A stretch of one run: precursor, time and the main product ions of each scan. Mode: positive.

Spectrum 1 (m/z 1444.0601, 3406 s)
| m/z | rel. int. |
|---|---|
| 967.095 | 142 |
| 787.927 | 51 |
| 786.964 | 47 |
| 726.806 | 521 |
| 725.836 | 209 |
| 724.836 | 116 |
| 720.807 | 64 |
| 719.713 | 73 |
| 718.776 | 463 |
| 717.778 | 42 |
| 602.808 | 39 |
| 585.812 | 46 |
| 579.741 | 112 |
| 578.706 | 232 |
| 577.768 | 999 |
| 390.442 | 161 |
| 364.386 | 74 |

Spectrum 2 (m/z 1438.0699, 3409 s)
| m/z | rel. int. |
|---|---|
| 720.750 | 318 |
| 719.731 | 471 |
| 718.796 | 339 |
| 579.732 | 466 |
| 578.734 | 999 |
| 577.717 | 722 |

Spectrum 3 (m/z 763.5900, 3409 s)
| m/z | rel. int. |
|---|---|
| 186.933 | 42 |
| 186.108 | 205 |
| 185.126 | 337 |
| 184.132 | 999 |

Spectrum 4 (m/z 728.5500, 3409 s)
| m/z | rel. int. |
|---|---|
| 392.283 | 70 |
| 391.281 | 144 |
| 390.276 | 99 |
| 341.294 | 52 |
| 340.292 | 72 |
| 339.280 | 595 |
| 338.277 | 999 |
| 337.273 | 629 |
| 294.306 | 33 |
| 293.303 | 65 |
| 292.300 | 47 |
| 184.073 | 49 |
| 109.101 | 38 |
| 97.101 | 35 |
| 95.086 | 76 |

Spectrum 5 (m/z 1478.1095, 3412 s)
| m/z | rel. int. |
|---|---|
| 1153.520 | 39 |
| 1138.153 | 39 |
| 1001.036 | 36 |
| 871.912 | 64 |
| 800.981 | 75 |
| 786.966 | 59 |
| 760.966 | 999 |
| 759.897 | 36 |
| 752.923 | 228 |
| 751.924 | 96 |
| 751.018 | 90 |
| 748.694 | 52 |
| 744.864 | 42 |
| 728.907 | 32 |
| 721.046 | 39 |
| 718.854 | 249 |
| 692.805 | 43 |
| 690.914 | 35 |
| 611.886 | 95 |
| 610.822 | 49 |
| 580.929 | 30 |
| 577.853 | 31 |
| 391.419 | 31 |
| 337.383 | 42 |

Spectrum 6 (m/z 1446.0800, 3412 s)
| m/z | rel. int. |
|---|---|
| 1305.433 | 62 |
| 969.188 | 206 |
| 968.119 | 123 |
| 967.128 | 71 |
| 728.860 | 303 |
| 727.857 | 690 |
| 726.793 | 404 |
| 720.881 | 389 |
| 719.763 | 622 |
| 718.729 | 441 |
| 709.885 | 36 |
| 708.927 | 35 |
| 587.781 | 35 |
| 586.817 | 77 |
| 585.958 | 38 |
| 579.755 | 521 |
| 578.729 | 999 |
| 577.726 | 794 |
| 392.446 | 34 |
| 391.451 | 165 |
| 338.770 | 37 |

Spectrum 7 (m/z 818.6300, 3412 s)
| m/z | rel. int. |
|---|---|
| 800.959 | 113 |
| 677.757 | 130 |
| 633.778 | 999 |
| 632.847 | 180 |
| 631.783 | 110 |
| 184.106 | 173 |

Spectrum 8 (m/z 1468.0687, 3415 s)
| m/z | rel. int. |
|---|---|
| 1327.350 | 34 |
| 967.191 | 179 |
| 768.751 | 144 |
| 750.714 | 989 |
| 749.158 | 35 |
| 744.774 | 39 |
| 742.677 | 147 |
| 732.777 | 49 |
| 726.682 | 34 |
| 724.566 | 38 |
| 718.697 | 473 |
| 707.966 | 35 |
| 700.819 | 55 |
| 627.779 | 185 |
| 609.792 | 55 |
| 603.785 | 48 |
| 601.778 | 89 |
| 577.734 | 999 |
| 390.403 | 350 |
| 361.415 | 107 |

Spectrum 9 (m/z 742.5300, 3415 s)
| m/z | rel. int. |
|---|---|
| 601.518 | 806 |
| 600.502 | 35 |
| 341.305 | 290 |
| 313.274 | 43 |
| 184.073 | 999 |
| 177.164 | 33 |
| 164.008 | 91 |

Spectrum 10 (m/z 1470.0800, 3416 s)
| m/z | rel. int. |
|---|---|
| 993.131 | 110 |
| 969.054 | 54 |
| 968.076 | 52 |
| 769.877 | 60 |
| 768.794 | 33 |
| 752.830 | 195 |
| 751.786 | 259 |
| 750.857 | 120 |
| 744.773 | 671 |
| 743.890 | 84 |
| 727.738 | 36 |
| 726.748 | 456 |
| 725.774 | 37 |
| 720.717 | 62 |
| 719.742 | 102 |
| 718.723 | 74 |
| 628.881 | 49 |
| 627.754 | 31 |
| 611.923 | 79 |
| 604.529 | 45 |
| 603.729 | 999 |
| 602.827 | 39 |
| 579.733 | 113 |
| 578.769 | 182 |
| 577.720 | 185 |
| 390.456 | 285 |
| 361.438 | 44 |

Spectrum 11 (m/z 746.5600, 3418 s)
| m/z | rel. int. |
|---|---|
| 605.542 | 419 |
| 604.535 | 42 |
| 603.537 | 42 |
| 186.078 | 41 |
| 185.077 | 111 |
| 184.073 | 999 |

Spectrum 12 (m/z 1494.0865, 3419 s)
| m/z | rel. int. |
|---|---|
| 1018.115 | 179 |
| 1017.115 | 72 |
| 994.118 | 87 |
| 993.238 | 72 |
| 943.979 | 60 |
| 918.053 | 64 |
| 788.946 | 61 |
| 787.938 | 85 |
| 776.802 | 54 |
| 775.927 | 56 |
| 774.843 | 93 |
| 769.761 | 743 |
| 768.768 | 873 |
| 762.858 | 117 |
| 761.812 | 235 |
| 760.807 | 689 |
| 751.761 | 403 |
| 750.869 | 501 |
| 749.995 | 65 |
| 748.845 | 147 |
| 745.790 | 417 |
| 744.730 | 273 |
| 735.826 | 197 |
| 734.748 | 476 |
| 727.733 | 278 |
| 726.754 | 454 |
| 708.804 | 55 |
| 707.614 | 95 |
| 628.741 | 715 |
| 627.736 | 999 |
| 604.841 | 531 |
| 603.771 | 516 |
| 578.832 | 54 |
| 390.415 | 324 |
| 361.322 | 73 |
| 339.410 | 110 |

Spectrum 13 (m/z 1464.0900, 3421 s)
| m/z | rel. int. |
|---|---|
| 1323.374 | 39 |
| 746.793 | 360 |
| 745.787 | 736 |
| 744.759 | 514 |
| 720.755 | 254 |
| 719.784 | 406 |
| 718.731 | 318 |
| 605.754 | 628 |
| 604.767 | 999 |
| 603.719 | 723 |
| 579.679 | 334 |
| 578.718 | 800 |
| 577.703 | 639 |

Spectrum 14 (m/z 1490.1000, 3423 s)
| m/z | rel. int. |
|---|---|
| 746.688 | 350 |
| 745.744 | 669 |
| 744.656 | 349 |
| 605.677 | 429 |
| 604.700 | 999 |
| 603.683 | 636 |

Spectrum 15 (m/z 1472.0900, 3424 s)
| m/z | rel. int. |
|---|---|
| 995.224 | 88 |
| 994.493 | 82 |
| 993.497 | 40 |
| 746.729 | 315 |
| 745.753 | 576 |
| 744.702 | 374 |
| 728.775 | 242 |
| 727.744 | 344 |
| 726.809 | 231 |
| 605.741 | 386 |
| 604.807 | 999 |
| 603.733 | 660 |
| 586.922 | 36 |
| 390.465 | 168 |
| 388.456 | 30 |
| 337.394 | 49 |

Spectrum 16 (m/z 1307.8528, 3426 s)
| m/z | rel. int. |
|---|---|
| 1290.204 | 191 |
| 1289.218 | 101 |
| 1263.236 | 55 |
| 1195.549 | 71 |
| 1142.290 | 95 |
| 1018.046 | 97 |
| 1017.076 | 999 |
| 1016.108 | 410 |
| 1015.122 | 74 |
| 989.224 | 69 |
| 971.265 | 50 |
| 869.059 | 120 |
| 855.052 | 134 |
| 775.941 | 87 |
| 771.538 | 93 |
| 674.925 | 96 |
| 647.688 | 74 |
| 522.599 | 166 |

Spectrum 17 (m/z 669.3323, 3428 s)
| m/z | rel. int. |
|---|---|
| 653.018 | 31 |
| 652.389 | 999 |
| 651.081 | 132 |
| 340.890 | 45 |
| 340.184 | 277 |

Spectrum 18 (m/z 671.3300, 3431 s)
| m/z | rel. int. |
|---|---|
| 654.567 | 999 |
| 653.493 | 275 |
| 342.208 | 165 |
| 341.349 | 58 |
| 340.204 | 97 |

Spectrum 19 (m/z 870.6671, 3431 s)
| m/z | rel. int. |
|---|---|
| 861.686 | 36 |
| 853.790 | 48 |
| 852.945 | 115 |
| 852.035 | 76 |
| 814.224 | 32 |
| 813.581 | 54 |
| 812.833 | 999 |
| 810.929 | 106 |
| 789.100 | 43 |
| 759.064 | 30 |
| 753.062 | 38 |
| 730.033 | 30 |
| 720.472 | 41 |
| 695.024 | 34 |
| 687.962 | 46 |
| 685.810 | 726 |
| 684.957 | 117 |
| 683.955 | 57 |
| 631.067 | 31 |
| 629.879 | 88 |
| 615.822 | 91 |
| 579.856 | 36 |
| 476.775 | 35 |
| 310.277 | 56 |
| 224.241 | 73 |
| 184.173 | 162 |

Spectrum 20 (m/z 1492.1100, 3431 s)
| m/z | rel. int. |
|---|---|
| 786.846 | 66 |
| 766.779 | 84 |
| 760.866 | 106 |
| 748.788 | 198 |
| 747.772 | 466 |
| 746.768 | 716 |
| 745.723 | 480 |
| 744.798 | 278 |
| 732.864 | 65 |
| 706.672 | 48 |
| 607.700 | 138 |
| 606.727 | 609 |
| 605.699 | 999 |
| 604.727 | 918 |
| 603.751 | 448 |

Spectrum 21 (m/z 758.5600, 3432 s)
| m/z | rel. int. |
|---|---|
| 617.740 | 74 |
| 603.726 | 150 |
| 184.100 | 999 |

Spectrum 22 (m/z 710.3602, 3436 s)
| m/z | rel. int. |
|---|---|
| 667.469 | 117 |
| 653.522 | 72 |
| 634.678 | 58 |
| 630.847 | 65 |
| 607.293 | 63 |
| 603.507 | 86 |
| 597.448 | 88 |
| 585.979 | 60 |
| 563.244 | 67 |
| 512.331 | 62 |
| 299.043 | 62 |
| 297.281 | 66 |
| 294.305 | 85 |
| 293.303 | 924 |
| 292.300 | 999 |
| 291.284 | 66 |
| 283.264 | 89 |
| 267.287 | 260 |
| 266.284 | 273 |
| 261.019 | 66 |
| 227.121 | 58 |
| 184.073 | 265 |
| 164.008 | 115 |
| 153.160 | 59 |
| 120.966 | 98 |
| 106.913 | 96 |

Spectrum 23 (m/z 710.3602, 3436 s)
| m/z | rel. int. |
|---|---|
| 701.638 | 64 |
| 692.982 | 492 |
| 691.978 | 580 |
| 678.888 | 84 |
| 674.877 | 100 |
| 674.034 | 123 |
| 668.660 | 57 |
| 667.724 | 593 |
| 666.660 | 117 |
| 664.878 | 96 |
| 655.479 | 86 |
| 654.717 | 518 |
| 653.792 | 999 |
| 652.804 | 147 |
| 636.891 | 78 |
| 635.018 | 62 |
| 628.500 | 92 |
| 623.888 | 70 |
| 611.785 | 80 |
| 608.868 | 103 |
| 598.629 | 70 |
| 597.733 | 92 |
| 590.772 | 58 |
| 580.771 | 60 |
| 569.776 | 66 |
| 566.732 | 64 |
| 548.814 | 78 |
| 524.741 | 74 |
| 523.680 | 76 |
| 519.804 | 61 |
| 510.743 | 120 |
| 495.751 | 57 |
| 477.734 | 67 |
| 427.505 | 121 |
| 371.126 | 55 |
| 180.927 | 94 |

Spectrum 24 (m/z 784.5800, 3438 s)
| m/z | rel. int. |
|---|---|
| 765.921 | 33 |
| 740.853 | 38 |
| 726.795 | 68 |
| 725.809 | 188 |
| 724.771 | 407 |
| 723.769 | 44 |
| 643.819 | 68 |
| 642.889 | 36 |
| 600.778 | 52 |
| 184.144 | 999 |

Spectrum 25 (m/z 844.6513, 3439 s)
| m/z | rel. int. |
|---|---|
| 844.646 | 138 |
| 659.591 | 62 |
| 350.866 | 30 |
| 309.280 | 46 |
| 281.247 | 78 |
| 184.073 | 999 |
| 104.107 | 389 |

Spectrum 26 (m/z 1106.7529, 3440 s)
| m/z | rel. int. |
|---|---|
| 1089.170 | 999 |
| 1070.937 | 562 |
| 1048.319 | 777 |
| 1047.476 | 123 |
| 995.466 | 555 |
| 964.880 | 506 |
| 812.857 | 188 |
| 786.849 | 606 |
| 621.036 | 299 |
| 602.911 | 834 |
| 601.716 | 248 |
| 600.779 | 336 |
| 421.489 | 288 |
| 298.303 | 783 |

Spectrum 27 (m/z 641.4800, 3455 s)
| m/z | rel. int. |
|---|---|
| 624.528 | 358 |
| 623.794 | 999 |
| 622.874 | 866 |
| 613.897 | 39 |
| 605.939 | 61 |
| 604.845 | 62 |
| 594.685 | 46 |
| 586.576 | 34 |
| 585.643 | 810 |
| 584.700 | 46 |
| 583.799 | 34 |
| 581.867 | 34 |
| 568.664 | 33 |
| 567.658 | 157 |
| 529.683 | 71 |
| 524.890 | 63 |
| 511.586 | 33 |
| 441.541 | 34 |
| 339.711 | 30 |
| 268.312 | 48 |

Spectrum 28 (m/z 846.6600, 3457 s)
| m/z | rel. int. |
|---|---|
| 828.944 | 243 |
| 828.021 | 33 |
| 788.923 | 31 |
| 787.788 | 31 |
| 662.615 | 35 |
| 661.835 | 847 |
| 660.909 | 165 |
| 659.982 | 109 |
| 564.351 | 36 |
| 184.193 | 999 |

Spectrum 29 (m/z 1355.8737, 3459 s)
| m/z | rel. int. |
|---|---|
| 1194.164 | 85 |
| 1153.048 | 123 |
| 1065.156 | 332 |
| 991.042 | 162 |
| 801.121 | 42 |
| 789.127 | 65 |
| 788.517 | 232 |
| 787.824 | 879 |
| 786.835 | 999 |
| 771.922 | 97 |
| 770.880 | 58 |
| 746.847 | 37 |
| 666.906 | 138 |
| 589.468 | 55 |
| 569.846 | 59 |
| 568.845 | 127 |

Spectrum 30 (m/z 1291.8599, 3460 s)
| m/z | rel. int. |
|---|---|
| 1274.182 | 437 |
| 1273.316 | 340 |
| 1256.041 | 212 |
| 1202.048 | 412 |
| 1162.351 | 89 |
| 1145.661 | 30 |
| 1141.224 | 272 |
| 1001.936 | 98 |
| 1001.084 | 999 |
| 968.966 | 125 |
| 948.935 | 215 |
| 723.801 | 136 |
| 707.265 | 100 |
| 705.764 | 244 |
| 704.617 | 140 |
| 694.724 | 305 |
| 689.555 | 62 |
| 677.026 | 253 |
| 675.994 | 254 |
| 606.628 | 66 |

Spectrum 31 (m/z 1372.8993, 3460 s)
| m/z | rel. int. |
|---|---|
| 1355.550 | 71 |
| 1336.374 | 52 |
| 1243.054 | 35 |
| 1215.286 | 81 |
| 1203.623 | 38 |
| 1173.521 | 102 |
| 1106.445 | 56 |
| 1084.078 | 48 |
| 1081.129 | 60 |
| 1006.154 | 44 |
| 966.555 | 77 |
| 960.364 | 32 |
| 904.945 | 34 |
| 815.110 | 40 |
| 812.802 | 35 |
| 807.257 | 37 |
| 789.734 | 158 |
| 788.826 | 999 |
| 787.784 | 527 |
| 786.954 | 628 |
| 774.933 | 82 |
| 747.783 | 43 |
| 744.758 | 49 |
| 719.987 | 51 |
| 689.654 | 34 |
| 683.783 | 55 |
| 627.726 | 39 |
| 586.702 | 93 |
| 585.859 | 115 |
| 566.951 | 54 |
| 493.798 | 64 |

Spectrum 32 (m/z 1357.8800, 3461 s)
| m/z | rel. int. |
|---|---|
| 1340.441 | 59 |
| 1155.253 | 111 |
| 1153.396 | 139 |
| 1066.925 | 63 |
| 993.211 | 49 |
| 992.366 | 47 |
| 790.061 | 55 |
| 788.851 | 52 |
| 787.848 | 60 |
| 787.011 | 46 |
| 774.851 | 999 |
| 773.972 | 55 |
| 760.878 | 39 |
| 720.810 | 34 |
| 719.748 | 35 |
| 668.872 | 34 |
| 584.999 | 32 |
| 283.328 | 39 |

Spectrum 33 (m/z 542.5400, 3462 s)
| m/z | rel. int. |
|---|---|
| 524.531 | 999 |
| 523.526 | 109 |
| 506.521 | 62 |
| 304.311 | 39 |
| 303.309 | 57 |
| 286.301 | 137 |
| 285.298 | 255 |
| 284.294 | 153 |
| 268.291 | 64 |
| 267.287 | 175 |
| 266.284 | 96 |
| 258.270 | 37 |
| 257.267 | 100 |
| 256.263 | 72 |

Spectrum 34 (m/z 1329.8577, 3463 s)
| m/z | rel. int. |
|---|---|
| 1312.252 | 82 |
| 1271.406 | 34 |
| 1238.289 | 37 |
| 1127.238 | 83 |
| 1039.062 | 999 |
| 1021.001 | 56 |
| 965.216 | 95 |
| 918.937 | 33 |
| 800.947 | 56 |
| 774.830 | 97 |
| 764.942 | 39 |
| 762.894 | 78 |
| 761.942 | 306 |
| 760.880 | 174 |
| 749.029 | 42 |
| 746.888 | 209 |
| 745.865 | 798 |
| 744.838 | 467 |
| 721.916 | 108 |
| 720.100 | 46 |
| 685.645 | 43 |
| 585.852 | 40 |
| 570.679 | 31 |
| 569.804 | 44 |
| 475.532 | 47 |

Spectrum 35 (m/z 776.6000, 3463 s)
| m/z | rel. int. |
|---|---|
| 758.808 | 31 |
| 733.769 | 51 |
| 732.742 | 101 |
| 652.775 | 33 |
| 186.090 | 49 |
| 185.111 | 232 |
| 184.140 | 999 |

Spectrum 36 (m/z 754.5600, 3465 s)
| m/z | rel. int. |
|---|---|
| 736.818 | 350 |
| 735.915 | 45 |
| 392.461 | 544 |
| 391.475 | 999 |
| 390.423 | 591 |

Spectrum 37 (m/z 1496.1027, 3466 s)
| m/z | rel. int. |
|---|---|
| 994.176 | 224 |
| 993.118 | 103 |
| 905.945 | 32 |
| 776.937 | 100 |
| 775.763 | 92 |
| 774.953 | 70 |
| 771.729 | 183 |
| 770.841 | 334 |
| 753.769 | 745 |
| 752.784 | 899 |
| 746.559 | 62 |
| 745.756 | 702 |
| 744.737 | 705 |
| 735.961 | 46 |
| 734.795 | 70 |
| 727.831 | 126 |
| 726.869 | 81 |
| 722.914 | 90 |
| 722.277 | 36 |
| 721.552 | 231 |
| 630.824 | 431 |
| 629.744 | 353 |
| 612.813 | 90 |
| 611.776 | 116 |
| 605.865 | 41 |
| 604.767 | 999 |
| 603.712 | 966 |
| 585.752 | 36 |
| 486.546 | 31 |
| 391.362 | 141 |
| 390.416 | 253 |
| 364.451 | 90 |

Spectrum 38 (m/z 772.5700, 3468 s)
| m/z | rel. int. |
|---|---|
| 631.790 | 999 |
| 630.826 | 187 |
| 629.798 | 85 |
| 561.733 | 99 |
| 185.161 | 85 |
| 184.156 | 387 |

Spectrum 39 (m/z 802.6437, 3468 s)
| m/z | rel. int. |
|---|---|
| 784.795 | 831 |
| 744.759 | 817 |
| 743.834 | 220 |
| 742.612 | 40 |
| 741.736 | 331 |
| 661.702 | 442 |
| 617.733 | 224 |
| 605.801 | 92 |
| 603.731 | 153 |
| 587.772 | 84 |
| 517.420 | 43 |
| 501.400 | 65 |
| 499.454 | 719 |
| 471.430 | 85 |
| 453.446 | 487 |
| 439.449 | 50 |
| 413.447 | 33 |
| 390.430 | 43 |
| 332.362 | 34 |
| 282.292 | 42 |
| 229.148 | 37 |
| 211.211 | 45 |
| 186.164 | 54 |
| 185.078 | 210 |
| 184.087 | 999 |

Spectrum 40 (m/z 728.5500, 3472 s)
| m/z | rel. int. |
|---|---|
| 710.817 | 125 |
| 709.796 | 183 |
| 587.784 | 999 |
| 587.004 | 48 |
| 391.440 | 176 |
| 390.453 | 207 |
| 389.451 | 68 |
| 388.436 | 52 |
| 366.448 | 119 |
| 365.448 | 559 |

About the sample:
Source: Homo sapiens
Acquired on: LTQ Orbitrap Velos
Study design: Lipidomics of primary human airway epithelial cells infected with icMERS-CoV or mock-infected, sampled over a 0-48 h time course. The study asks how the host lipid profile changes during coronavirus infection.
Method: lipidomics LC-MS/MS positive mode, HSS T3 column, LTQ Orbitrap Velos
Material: primary human airway epithelial cells
Treatment: mock infection
Time: 36 h
Data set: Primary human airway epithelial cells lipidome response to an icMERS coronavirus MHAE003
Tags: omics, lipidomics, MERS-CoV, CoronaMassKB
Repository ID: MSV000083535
